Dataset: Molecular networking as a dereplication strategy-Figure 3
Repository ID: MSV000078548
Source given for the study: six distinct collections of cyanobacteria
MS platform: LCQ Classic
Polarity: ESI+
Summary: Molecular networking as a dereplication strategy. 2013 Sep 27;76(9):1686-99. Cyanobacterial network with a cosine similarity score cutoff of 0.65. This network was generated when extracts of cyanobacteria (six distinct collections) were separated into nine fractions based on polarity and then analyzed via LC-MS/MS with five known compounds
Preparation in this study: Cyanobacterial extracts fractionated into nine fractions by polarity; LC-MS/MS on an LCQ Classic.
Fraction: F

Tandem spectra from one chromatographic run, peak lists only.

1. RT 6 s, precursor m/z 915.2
- Main peaks, above 20% of base peak: 591.0 869.2
- Other peaks, below 20%: 530.9 589.2 590.4 592.9 605.1 637.0 686.5 712.2 855.3 868.3 887.9 915.4

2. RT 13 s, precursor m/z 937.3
- Main peaks, above 20% of base peak: 612.9 659.0 660.1 937.3
- Other peaks, below 20%: 536.8 614.0 641.2 642.1 657.3 658.3 892.1 893.5 905.4 919.3

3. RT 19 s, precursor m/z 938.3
- Main peaks, above 20% of base peak: 659.0 660.0 660.8 938.3
- Other peaks, below 20%: 586.0 600.8 612.9 614.2 616.1 625.9 658.1 919.3 920.2 936.5

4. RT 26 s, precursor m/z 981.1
- Main peaks, above 20% of base peak: 703.1 981.3
- Other peaks, below 20%: 534.6 581.0 698.3 701.9 704.1 902.4 920.9 934.5 949.3

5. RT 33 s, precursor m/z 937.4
- Main peaks, above 20% of base peak: 659.0 937.3
- Other peaks, below 20%: 343.5 520.9 537.5 538.6 573.6 613.0 614.1 660.0 719.3 793.2 839.6 874.4

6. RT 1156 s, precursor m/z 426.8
- Main peaks, above 20% of base peak: 218.8
- Other peaks, below 20%: 134.0 187.9 208.8 218.2 240.0

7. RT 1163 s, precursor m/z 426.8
- Main peaks, above 20% of base peak: 218.8
- Other peaks, below 20%: 133.9 188.1 208.8 239.7

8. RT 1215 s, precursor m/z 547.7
- Main peaks, above 20% of base peak: 377.5 405.6
- Other peaks, below 20%: 188.0 359.6 375.7 376.4 403.5 404.8 417.3 434.7 436.7 445.6 473.7 493.1

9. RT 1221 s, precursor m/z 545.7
- Main peaks, above 20% of base peak: 375.6 403.6
- Other peaks, below 20%: 187.5 189.9 227.8 270.3 401.6 413.7 434.7 441.7 463.9 507.8 509.6

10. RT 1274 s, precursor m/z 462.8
- Main peaks, above 20% of base peak: 218.8
- Other peaks, below 20%: 133.9 187.9 208.8 218.0 219.9 220.8 242.6 244.7 275.7

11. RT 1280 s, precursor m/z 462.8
- Main peaks, above 20% of base peak: 218.8
- Other peaks, below 20%: 133.9 188.1 219.8 220.7 242.7 243.8 244.7 275.7

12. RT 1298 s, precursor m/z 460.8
- Main peaks, above 20% of base peak: 218.7
- Other peaks, below 20%: 134.0 178.8 187.7 206.8 242.8 273.7 424.7 428.7

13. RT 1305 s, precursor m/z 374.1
- Main peaks, above 20% of base peak: 342.0
- Other peaks, below 20%: 138.8 139.9 144.9 156.9 158.9 171.0 176.9 185.0 219.0 227.1 261.0 290.0 374.0

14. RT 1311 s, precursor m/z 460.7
- Main peaks, above 20% of base peak: 218.8 244.7
- Other peaks, below 20%: 134.0 178.7 180.7 188.1 206.8 208.7 216.8 218.2 242.7 243.8 273.7 429.4

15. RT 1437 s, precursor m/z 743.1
- Main peaks, above 20% of base peak: 396.0 435.9 589.1 651.3
- Other peaks, below 20%: 313.7 370.1 404.7 421.4 423.8 434.4 462.0 616.5 683.4 725.3

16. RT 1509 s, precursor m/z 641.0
- Main peaks, above 20% of base peak: 250.9 262.9 304.4 314.9 342.9 373.1 395.0 410.9 489.0 504.7 549.1 563.5 581.2 622.9

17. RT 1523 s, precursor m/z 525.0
- Main peaks, above 20% of base peak: 262.8 290.6 319.0 451.3 465.1 468.7 498.3 525.2
- Other peaks, below 20%: 409.2 456.7 508.1

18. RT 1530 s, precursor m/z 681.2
- Main peaks, above 20% of base peak: 398.9 526.9 575.1 663.2
- Other peaks, below 20%: 209.2 401.6 407.6 443.9 454.2 511.0 603.1 621.1 641.9 664.0

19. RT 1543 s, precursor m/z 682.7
- Main peaks, above 20% of base peak: 312.3 528.2 546.7 556.5 600.9 604.9 623.0 645.1 647.3 650.7 664.1 664.9
- Other peaks, below 20%: 480.1 633.0

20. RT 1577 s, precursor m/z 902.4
- Main peaks, above 20% of base peak: 562.7 630.0 630.6 640.4 667.0 726.9 766.2 828.1 843.2 857.0 869.5 870.3 902.2
- Other peaks, below 20%: 720.3

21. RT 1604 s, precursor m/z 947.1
- Main peaks, above 20% of base peak: 606.6 675.0 741.3 742.2 819.4 839.5 876.5 878.4 914.2 947.2
- Other peaks, below 20%: 538.6 552.2 636.2 932.2

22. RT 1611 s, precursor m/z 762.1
- Main peaks, above 20% of base peak: 511.9 544.0
- Other peaks, below 20%: 226.8 284.7 318.9 355.8 370.8 398.0 428.1 430.1 462.1 480.0 661.9 729.8

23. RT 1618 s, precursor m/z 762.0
- Main peaks, above 20% of base peak: 511.9 544.0 730.1
- Other peaks, below 20%: 252.6 298.9 308.6 372.1 397.9 418.0 428.1 430.0 462.0 480.0 496.6

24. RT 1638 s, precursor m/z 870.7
- Main peaks, above 20% of base peak: 533.0 592.0 593.2 637.0 734.3 777.3 802.1 870.3
- Other peaks, below 20%: 269.1 387.8 444.7 517.0 691.1 763.3

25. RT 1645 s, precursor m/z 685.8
- Main peaks, above 20% of base peak: 667.1 668.0
- Other peaks, below 20%: 491.9 585.2 593.5 594.3 607.0 616.9 622.3 640.0 654.1 666.1 681.9

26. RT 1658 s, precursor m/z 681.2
- Main peaks, above 20% of base peak: 527.0 589.3 663.2 681.2
- Other peaks, below 20%: 208.9 509.1 515.1 551.1 554.3 559.5 571.1 603.1 620.7 621.3

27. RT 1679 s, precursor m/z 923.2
- Main peaks, above 20% of base peak: 613.2 644.4 645.2 808.8 923.4
- Other peaks, below 20%: 267.8 750.9 770.3 786.2 855.5 883.2 886.6 904.1 905.2

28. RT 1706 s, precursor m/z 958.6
- Main peaks, above 20% of base peak: 524.8 555.6 589.0 596.7 680.0 681.1 753.0 807.3 839.5 865.5 875.3 890.4 928.9 938.9

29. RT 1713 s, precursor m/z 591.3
- Main peaks, above 20% of base peak: 531.1 532.2 559.1 591.1
- Other peaks, below 20%: 459.3 484.7 503.2 504.3 513.3 515.3 516.4 541.1 560.1 574.6

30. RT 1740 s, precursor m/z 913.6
- Main peaks, above 20% of base peak: 256.0 397.2 456.2 589.1 654.5 669.9 713.3 765.7 780.9 803.2 820.1 894.4 895.5 913.5

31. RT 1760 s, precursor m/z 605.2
- Main peaks, above 20% of base peak: 531.2 605.1
- Other peaks, below 20%: 485.1 503.3 504.4 515.3 532.2 533.3 541.1 542.0 545.2 545.8 559.1 560.0

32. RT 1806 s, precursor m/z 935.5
- Main peaks, above 20% of base peak: 638.9 657.0 872.1 879.5 903.0
- Other peaks, below 20%: 552.6 606.0 654.9 713.4 831.2 875.3 876.2 916.6 935.2

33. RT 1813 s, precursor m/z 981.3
- Main peaks, above 20% of base peak: 657.2 671.0 703.0 949.1 981.2
- Other peaks, below 20%: 435.4 582.5 592.8 654.7 670.1 704.0 855.6 945.3 963.5

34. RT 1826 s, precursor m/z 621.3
- Main peaks, above 20% of base peak: 561.2 621.2
- Other peaks, below 20%: 515.0 516.0 562.2 575.0 588.4 589.1 590.1 593.0

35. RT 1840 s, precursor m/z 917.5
- Main peaks, above 20% of base peak: 639.0 885.3
- Other peaks, below 20%: 503.3 537.1 551.2 591.0 591.7 607.0 640.1 799.2 869.9 884.1 886.2 917.5

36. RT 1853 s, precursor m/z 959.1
- Main peaks, above 20% of base peak: 589.0 635.0 681.0 912.6 913.2
- Other peaks, below 20%: 523.9 679.9 681.9 717.9 861.2 899.0 900.3 941.4 959.4

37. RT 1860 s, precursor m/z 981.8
- Main peaks, above 20% of base peak: 581.4 703.0 704.0 982.2
- Other peaks, below 20%: 651.3 657.1 657.7 739.1 837.1 924.3 949.3 950.2 963.4 964.4

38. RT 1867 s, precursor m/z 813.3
- Main peaks, above 20% of base peak: 535.2 813.3
- Other peaks, below 20%: 394.8 534.2 536.0 658.9 712.9 752.6 783.2 796.0

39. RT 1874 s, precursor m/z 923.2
- Main peaks, above 20% of base peak: 537.0 645.1 645.8 877.2 904.3 923.2
- Other peaks, below 20%: 372.7 607.2 613.0 644.2 663.9 676.9 888.8 905.2

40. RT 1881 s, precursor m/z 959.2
- Main peaks, above 20% of base peak: 589.0 635.1 681.0 913.1 959.2
- Other peaks, below 20%: 664.2 678.9 680.0 682.2 702.8 867.1 899.4 900.3 914.0

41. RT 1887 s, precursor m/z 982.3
- Main peaks, above 20% of base peak: 582.2 657.1 658.0 703.0 704.0 950.2 964.2 982.3
- Other peaks, below 20%: 659.0 702.0 705.0 710.9 749.0 863.3

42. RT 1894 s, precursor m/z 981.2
- Main peaks, above 20% of base peak: 581.2 656.9 703.0 704.1 981.2
- Other peaks, below 20%: 570.1 610.7 658.1 659.2 670.9 875.1 923.0 949.1 963.2

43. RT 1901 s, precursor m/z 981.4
- Main peaks, above 20% of base peak: 657.0 703.1 704.0 981.3
- Other peaks, below 20%: 581.1 582.4 588.9 611.2 657.9 670.9 702.4 915.1 949.2 963.2

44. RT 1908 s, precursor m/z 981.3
- Main peaks, above 20% of base peak: 657.1 703.0 704.1 981.3
- Other peaks, below 20%: 581.1 582.3 649.2 655.2 657.9 671.1 710.8 934.9 949.3 963.1

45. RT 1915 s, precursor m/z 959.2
- Main peaks, above 20% of base peak: 588.9 635.2 680.9 913.1
- Other peaks, below 20%: 548.1 634.6 678.1 680.0 682.0 686.4 895.0 899.3 900.4 959.3

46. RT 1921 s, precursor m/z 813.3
- Main peaks, above 20% of base peak: 535.2 813.3
- Other peaks, below 20%: 413.0 435.7 448.4 461.3 462.8 489.8 491.2 534.1 536.2 616.1 742.0 785.4

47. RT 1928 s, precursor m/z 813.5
- Main peaks, above 20% of base peak: 535.2 536.2 813.2
- Other peaks, below 20%: 461.4 462.4 490.2 490.9 534.1 756.1 766.8

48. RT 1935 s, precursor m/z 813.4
- Main peaks, above 20% of base peak: 535.2 536.2 813.3
- Other peaks, below 20%: 461.1 462.1 462.8 491.0 533.2 534.2 630.2 644.9 663.9

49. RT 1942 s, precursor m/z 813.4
- Main peaks, above 20% of base peak: 535.2 536.2 813.3
- Other peaks, below 20%: 489.8 518.1 534.2 576.2 631.3

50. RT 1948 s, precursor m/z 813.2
- Main peaks, above 20% of base peak: 535.2 813.3
- Other peaks, below 20%: 461.3 533.3 534.3 536.2 794.7

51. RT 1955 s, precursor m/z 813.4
- Main peaks, above 20% of base peak: 535.3 813.4
- Other peaks, below 20%: 449.1 461.4 491.2 534.2 536.2

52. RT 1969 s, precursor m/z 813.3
- Main peaks, above 20% of base peak: 535.2 813.3
- Other peaks, below 20%: 447.9 461.3 462.2 512.0 534.2 536.2

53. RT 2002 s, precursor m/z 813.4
- Main peaks, above 20% of base peak: 535.1 813.3
- Other peaks, below 20%: 461.9 490.4 534.2 536.2 630.5 785.7 795.8

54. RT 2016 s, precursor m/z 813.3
- Main peaks, above 20% of base peak: 535.2 813.3
- Other peaks, below 20%: 448.1 462.1 463.2 490.1 533.3 534.1 536.2

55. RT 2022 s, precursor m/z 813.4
- Main peaks, above 20% of base peak: 535.2 813.4
- Other peaks, below 20%: 461.1 462.1 463.0 490.2 491.3 534.0 536.2

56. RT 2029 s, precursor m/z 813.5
- Main peaks, above 20% of base peak: 535.2 536.2 813.3
- Other peaks, below 20%: 461.8 463.1 534.3 657.2 739.5 794.1

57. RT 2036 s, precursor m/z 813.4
- Main peaks, above 20% of base peak: 535.2 536.2 813.3
- Other peaks, below 20%: 448.1 461.4 462.2 490.1 534.1

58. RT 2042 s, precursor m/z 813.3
- Main peaks, above 20% of base peak: 535.2 813.3
- Other peaks, below 20%: 462.3 534.2 536.2 687.2 742.3 811.8

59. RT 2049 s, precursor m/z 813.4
- Main peaks, above 20% of base peak: 535.2 536.1 813.3
- Other peaks, below 20%: 490.1 533.3 534.2 659.2

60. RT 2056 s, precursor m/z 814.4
- Main peaks, above 20% of base peak: 535.2 536.2 814.4
- Other peaks, below 20%: 490.3 508.4 534.0 537.0 784.6

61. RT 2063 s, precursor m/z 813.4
- Main peaks, above 20% of base peak: 535.2 536.2 813.3
- Other peaks, below 20%: 447.1 461.7 490.0 490.9 534.0 715.3 795.4 811.7

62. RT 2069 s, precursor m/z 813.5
- Main peaks, above 20% of base peak: 535.1 536.1 813.3
- Other peaks, below 20%: 447.6 462.1 463.0 490.1 491.1 492.1 534.0 641.1 706.7 715.1 795.0

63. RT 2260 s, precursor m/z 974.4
- Main peaks, above 20% of base peak: 974.4
- Other peaks, below 20%: 591.0 605.2 620.1 634.2 664.1 679.9 696.1 706.6 889.6 890.6 902.6 915.7 928.3

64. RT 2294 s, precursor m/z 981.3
- Main peaks, above 20% of base peak: 595.9 656.8 683.8 684.9 702.6 703.2 704.1 888.2 931.0 980.9 981.6
- Other peaks, below 20%: 673.4 772.5 909.5

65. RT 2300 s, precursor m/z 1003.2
- Main peaks, above 20% of base peak: 724.0 724.9
- Other peaks, below 20%: 577.0 611.5 706.9

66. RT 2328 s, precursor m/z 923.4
- Main peaks, above 20% of base peak: 612.7 645.1 890.8 923.2
- Other peaks, below 20%: 538.3 591.8 598.8 614.0 627.2 644.0 645.9 799.4 904.2 905.3

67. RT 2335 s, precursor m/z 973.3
- Main peaks, above 20% of base peak: 695.0 973.4
- Other peaks, below 20%: 484.3 608.9 626.4 660.0 662.7 676.9 694.2 696.0 800.4 886.3 892.6 935.2

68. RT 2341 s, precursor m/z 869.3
- Main peaks, above 20% of base peak: 591.0
- Other peaks, below 20%: 344.3 366.2 395.7 531.0 575.2 589.9 592.1 841.2

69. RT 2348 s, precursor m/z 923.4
- Main peaks, above 20% of base peak: 612.9 645.1 646.1 891.1 923.2
- Other peaks, below 20%: 537.2 569.2 574.4 614.1 643.9 683.5 890.2 891.7 905.4
